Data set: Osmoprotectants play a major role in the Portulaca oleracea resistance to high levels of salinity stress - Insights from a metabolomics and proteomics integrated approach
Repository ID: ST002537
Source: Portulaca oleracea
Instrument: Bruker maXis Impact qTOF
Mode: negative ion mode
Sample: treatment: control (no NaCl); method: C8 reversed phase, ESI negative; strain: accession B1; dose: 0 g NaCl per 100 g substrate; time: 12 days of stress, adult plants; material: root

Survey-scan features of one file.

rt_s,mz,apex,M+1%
640,339.1,1.1e3,-
641,353.1,9.2e2,-
651,175.0,5.9e2,-
651,235.9,6.8e2,-
660,175.0,5.7e2,-
662,116.9,6.5e2,-
664,175.0,6.7e2,-
664,297.2,8.9e2,-
665,116.9,5.2e2,-
672,355.2,1.2e3,-
672,391.2,6.8e2,-
675,175.0,6.4e2,-
676,235.9,7.8e2,-
681,175.0,8.0e2,-
684,325.2,7.2e2,-
685,175.0,6.3e2,-
688,175.0,7.8e2,-
697,242.2,2.9e3,-
700,235.9,9.1e2,-
701,175.0,5.1e2,-
703,190.9,7.4e2,-
717,190.9,5.9e2,-
724,175.0,7.6e2,-
726,235.9,9.6e2,-
734,311.2,6.9e2,-
737,297.2,2.4e3,-
740,190.9,7.9e2,-
741,175.0,6.0e2,-
746,326.2,5.2e2,-
756,146.9,6.7e2,-
757,190.9,6.4e2,-
758,175.0,7.5e2,-
758,115.9,5.4e2,-
763,235.9,7.6e2,-
765,144.9,6.7e2,-
768,175.0,5.5e2,-
769,146.9,5.7e2,-
770,243.2,7.5e2,-
772,190.9,5.9e2,-
779,190.9,7.9e2,-
